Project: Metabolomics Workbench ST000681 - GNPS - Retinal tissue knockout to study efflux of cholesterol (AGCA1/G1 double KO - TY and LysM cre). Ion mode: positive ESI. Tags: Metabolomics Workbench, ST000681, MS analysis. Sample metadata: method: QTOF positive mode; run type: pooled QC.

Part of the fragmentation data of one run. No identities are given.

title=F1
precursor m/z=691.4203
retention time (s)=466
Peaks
665.506|100.00
413.267|74.17
605.315|49.56
301.140|29.10
391.284|24.38
686.434|21.39
686.594|15.83
279.161|12.52
605.475|11.16
478.388|10.71

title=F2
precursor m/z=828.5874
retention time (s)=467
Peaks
607.565|100.00
748.587|83.15
828.579|81.88
770.570|34.25
413.267|16.67
605.316|10.68
665.500|9.27
629.551|7.53
691.430|6.84
748.527|6.35

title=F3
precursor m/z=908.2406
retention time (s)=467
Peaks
828.587|100.00
607.566|55.08
748.593|51.46
828.686|23.34
908.240|21.13
770.578|11.75
413.268|9.36
770.550|7.65
785.537|7.61
770.615|7.52

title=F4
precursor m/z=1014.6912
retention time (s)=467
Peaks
1014.692|100.00
828.591|65.09
607.562|34.62
748.592|31.98
908.253|16.93
770.571|11.93
828.681|10.28
908.543|9.15
770.610|7.40
955.623|6.38

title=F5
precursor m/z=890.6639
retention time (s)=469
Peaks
842.658|100.00
633.583|50.68
774.605|40.38
890.660|33.50
796.584|17.90
184.071|14.69
857.692|14.09
857.611|6.96
591.505|4.53
857.578|4.02

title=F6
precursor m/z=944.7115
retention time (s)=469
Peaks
944.714|100.00
842.666|58.40
890.659|51.61
633.584|34.57
184.072|31.54
774.602|25.98
796.586|12.68
857.718|6.81
857.588|6.74
591.503|6.29

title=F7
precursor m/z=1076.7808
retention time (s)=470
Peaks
1018.727|100.00
1076.781|41.11
1040.713|14.49
981.640|6.06
184.072|5.17
857.646|5.17

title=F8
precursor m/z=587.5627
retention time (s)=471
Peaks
552.508|100.00
314.278|59.13
313.274|52.64
551.504|43.99
570.515|8.07
551.634|6.54

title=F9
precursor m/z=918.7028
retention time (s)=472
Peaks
552.506|100.00
918.699|88.13
314.278|46.36
313.272|39.45
587.545|26.49
184.073|11.46
551.504|11.37
570.522|4.97

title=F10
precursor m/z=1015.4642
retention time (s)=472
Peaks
918.690|100.00
552.508|22.05
184.073|6.18
587.548|6.14
314.280|4.86
313.270|3.64

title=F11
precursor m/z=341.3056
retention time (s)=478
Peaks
59.064|100.00
181.141|77.88
57.069|54.61
156.027|54.18
156.045|54.18
71.088|48.77
152.062|35.67
57.076|32.78
81.072|26.05
57.089|21.85

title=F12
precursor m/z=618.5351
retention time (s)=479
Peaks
577.520|100.00
313.273|36.94
339.289|33.30
612.556|25.37
478.386|7.69
576.571|7.32
361.271|6.15
341.307|5.33
595.533|3.80
264.273|3.08

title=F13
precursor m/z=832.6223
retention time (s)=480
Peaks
667.527|100.00
776.567|11.44
664.459|7.54
385.271|5.01
727.533|4.25
727.488|4.00
707.501|3.80

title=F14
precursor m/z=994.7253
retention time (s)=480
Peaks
994.727|100.00
970.728|47.90
667.526|23.72
832.611|17.96
184.073|15.11
776.557|4.97
385.271|2.23
664.444|1.48

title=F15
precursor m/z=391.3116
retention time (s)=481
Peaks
149.023|100.00
167.034|16.54
279.159|7.40
71.087|3.27

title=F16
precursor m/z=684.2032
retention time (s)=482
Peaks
684.203|100.00
429.089|24.71
645.546|19.40
643.567|11.38
359.030|11.30
355.071|10.60
341.303|4.26
341.017|3.44
239.095|3.27
299.061|2.49

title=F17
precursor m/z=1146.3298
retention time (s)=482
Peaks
651.532|100.00
808.618|99.32
836.544|80.76
1146.322|41.09
752.561|26.81
836.623|25.61
703.602|21.66
721.506|13.78
389.307|13.01
684.197|11.84

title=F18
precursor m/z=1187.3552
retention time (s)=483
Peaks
808.623|100.00
651.533|86.47
1146.333|76.27
836.553|74.61
1187.350|33.91
752.558|31.93
703.595|25.00
836.618|15.15
1146.758|13.21
836.653|11.50

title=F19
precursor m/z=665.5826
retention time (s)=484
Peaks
628.603|100.00
262.253|47.02
646.609|26.86
610.588|10.04
602.590|9.47
264.269|8.48
646.546|7.64
280.264|6.06
665.583|4.91
540.536|4.26

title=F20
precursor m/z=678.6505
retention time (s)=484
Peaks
628.603|100.00
678.650|82.96
262.252|26.20
59.063|24.93
646.613|23.79
665.587|13.24
602.589|9.12
610.592|8.50
646.550|7.68
648.560|7.20

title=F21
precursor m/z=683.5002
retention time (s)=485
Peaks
683.500|100.00
663.449|96.78
678.652|90.58
628.603|58.54
607.395|30.05
680.660|20.85
495.266|18.29
551.326|17.86
680.475|14.01
646.615|12.65

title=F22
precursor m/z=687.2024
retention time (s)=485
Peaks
683.502|100.00
663.450|49.71
678.652|36.43
628.604|31.25
607.396|15.87
687.199|14.73
495.266|11.75
551.327|9.23
680.479|7.54
680.654|5.80

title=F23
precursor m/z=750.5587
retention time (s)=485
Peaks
750.556|100.00
732.587|48.58
683.503|40.04
663.456|24.91
678.649|21.59
628.609|16.04
687.197|14.34
88.112|13.61
313.273|11.98
420.326|8.61

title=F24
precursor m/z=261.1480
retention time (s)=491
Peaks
187.126|100.00
178.823|86.92
205.991|69.96
169.089|63.38
59.062|49.96
187.093|22.23
116.993|17.58
98.973|16.16

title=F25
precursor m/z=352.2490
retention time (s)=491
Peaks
74.097|100.00
337.212|51.66
352.247|14.16
279.083|9.89
261.123|8.37
59.063|8.15
337.260|6.80
261.113|6.38
101.056|3.72
337.333|3.63

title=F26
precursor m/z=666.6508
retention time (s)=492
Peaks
413.265|100.00
651.655|23.63
622.613|22.57
640.615|18.96
590.573|17.37
640.639|16.66
342.307|11.13
640.576|10.53
651.513|8.53
301.146|8.13

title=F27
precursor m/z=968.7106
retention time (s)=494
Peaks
968.712|100.00
762.603|73.63
184.072|12.19
909.635|8.18
785.647|6.00

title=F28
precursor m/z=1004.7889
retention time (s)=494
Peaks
968.713|100.00
946.731|36.50
762.600|29.69
1004.786|12.10
909.638|9.69
785.645|7.76
184.073|4.03

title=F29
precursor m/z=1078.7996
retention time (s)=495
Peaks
1068.745|100.00
1009.671|34.50
885.677|29.98
1020.747|28.59
1078.802|9.79
1069.750|3.85

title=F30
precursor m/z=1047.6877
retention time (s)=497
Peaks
184.073|100.00
1044.420|53.54
185.075|29.61
1030.788|9.47
651.538|8.31
1043.734|8.25
125.000|5.51
737.533|5.28
1045.823|5.02
282.279|3.87

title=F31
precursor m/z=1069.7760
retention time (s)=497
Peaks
1010.671|100.00
886.678|62.56
1047.766|25.39
1009.663|9.65
885.673|9.38
1066.326|9.21
864.693|4.68

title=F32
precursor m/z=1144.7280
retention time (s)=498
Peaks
1084.715|100.00
1144.729|95.65
1025.635|15.98
1069.742|8.40

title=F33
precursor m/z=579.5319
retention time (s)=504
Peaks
301.142|100.00
579.536|90.77

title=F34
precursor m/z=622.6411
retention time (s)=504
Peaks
604.604|100.00
264.269|40.65
619.531|13.04
586.593|10.53
282.280|6.40
252.269|4.02
579.530|3.79

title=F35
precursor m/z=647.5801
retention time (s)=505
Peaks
604.605|100.00
264.269|47.83
622.615|17.55
362.276|17.24
361.275|12.78
586.591|12.26
282.280|6.83
252.268|4.38
630.554|3.55
292.301|3.32

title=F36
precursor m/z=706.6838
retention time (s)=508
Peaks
706.682|100.00
630.616|62.99
663.448|61.47
680.665|46.02
59.063|16.99
607.391|16.75
551.329|14.43
648.630|14.36
495.268|10.87
264.268|8.87

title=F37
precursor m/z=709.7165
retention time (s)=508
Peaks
706.680|100.00
630.620|25.22
680.665|22.53
663.455|20.76
607.396|6.49
551.325|5.64
648.639|4.09
706.544|3.97
680.493|3.74
495.270|3.30

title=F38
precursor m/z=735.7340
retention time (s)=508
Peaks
706.684|100.00
184.073|39.10
735.732|34.29
630.619|33.40
663.455|20.37
680.664|16.42
709.707|15.48
88.113|8.95
648.631|7.92
185.075|7.68

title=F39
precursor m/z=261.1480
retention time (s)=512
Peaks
158.012|100.00
195.016|36.25
98.977|33.87
177.043|29.16
196.058|24.54
181.058|22.69
201.067|22.47
176.025|22.36
178.009|20.69
159.030|19.14

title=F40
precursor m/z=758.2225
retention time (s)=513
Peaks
758.224|100.00
299.062|15.06
503.107|12.56
429.090|8.67
359.028|7.41
666.619|6.49
415.037|4.85
355.070|4.82
631.568|4.24
239.095|3.00

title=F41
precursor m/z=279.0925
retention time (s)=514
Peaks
149.023|100.00
205.086|16.83
121.029|9.31

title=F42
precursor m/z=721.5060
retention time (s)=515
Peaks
413.264|100.00
301.141|87.06
721.512|42.38
691.637|25.29
568.565|22.28
579.541|21.63
478.393|11.46
691.412|10.42
579.292|6.64
691.671|6.21

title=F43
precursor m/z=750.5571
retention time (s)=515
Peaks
413.267|100.00
301.140|88.87
721.502|75.49
750.554|60.35
691.641|35.42
579.535|28.34
691.419|27.81
568.571|26.27
478.393|13.79
88.113|12.50

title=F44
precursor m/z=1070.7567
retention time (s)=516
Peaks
1070.757|100.00
1048.779|36.57
1011.686|16.58
887.692|9.84
184.073|2.43
1067.337|2.02

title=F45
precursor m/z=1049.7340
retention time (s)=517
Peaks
184.072|100.00
1046.425|41.35
996.743|32.44
185.075|25.22
937.671|7.89
813.677|5.65

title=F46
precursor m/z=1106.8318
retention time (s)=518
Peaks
1048.771|100.00
1106.827|35.33
1086.729|13.89
1049.779|8.22
184.073|3.84

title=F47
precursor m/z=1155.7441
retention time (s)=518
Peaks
1048.775|100.00
1155.734|32.30
1106.821|18.21
1070.755|8.11
184.073|3.27

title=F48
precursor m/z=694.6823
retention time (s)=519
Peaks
579.531|100.00
656.585|35.08
439.378|30.18
618.618|21.34
383.311|13.57
694.685|12.00
264.267|11.78
495.439|9.28
411.344|9.01
636.621|6.65

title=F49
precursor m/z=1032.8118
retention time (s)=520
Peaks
974.755|100.00
579.534|40.82
1032.808|40.48
697.611|15.10
656.584|8.29
184.073|7.74
618.620|5.76
694.536|5.05
439.379|4.90
694.673|3.11

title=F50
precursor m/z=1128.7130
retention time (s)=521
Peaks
1096.771|100.00
1037.701|19.19
913.705|14.44
1128.714|14.17

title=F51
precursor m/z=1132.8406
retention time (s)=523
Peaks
1074.791|100.00
1000.776|46.04
1132.847|35.64
184.072|5.44

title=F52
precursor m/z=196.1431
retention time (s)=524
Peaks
131.960|100.00
149.970|79.49
172.990|63.67
154.975|42.85
113.954|36.74
137.107|29.20
196.143|18.10
69.962|16.99
54.941|10.27
112.048|8.80

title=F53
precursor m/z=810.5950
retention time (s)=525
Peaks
810.598|100.00
366.262|35.77
184.073|12.70
279.093|5.21
751.532|3.49
378.222|2.80
627.535|2.76
625.531|2.28
378.271|1.88
146.982|1.29

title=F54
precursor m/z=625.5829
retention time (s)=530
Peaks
413.266|100.00
478.392|58.69
492.407|24.85
607.567|13.94
391.278|8.18
301.138|5.84
492.457|4.57
363.175|4.27

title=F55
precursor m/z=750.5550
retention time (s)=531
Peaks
647.558|100.00
750.556|52.98
607.564|29.39
663.457|12.87
663.526|9.96
88.112|7.59
683.654|5.37
612.600|4.55
495.265|4.22
551.333|4.00

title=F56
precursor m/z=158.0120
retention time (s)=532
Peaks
132.139|100.00
98.976|14.82
56.969|10.08
135.000|7.17
116.984|6.67
158.015|4.31
71.952|4.07
54.987|3.56
71.957|3.34
57.935|3.26

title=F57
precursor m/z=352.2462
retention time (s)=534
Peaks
74.098|100.00
115.074|4.64
251.138|3.22

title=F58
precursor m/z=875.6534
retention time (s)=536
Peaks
301.142|100.00
875.656|64.79
579.537|16.14
579.296|14.44

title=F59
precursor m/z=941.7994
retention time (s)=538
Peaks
832.242|100.00
941.805|38.70
355.070|14.15
184.072|8.59
299.061|4.59
832.585|4.24
503.109|3.27

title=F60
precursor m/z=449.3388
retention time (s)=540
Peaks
59.063|100.00
449.338|24.52
149.022|17.35
150.026|16.39
269.227|12.10
393.296|10.47
151.028|9.38
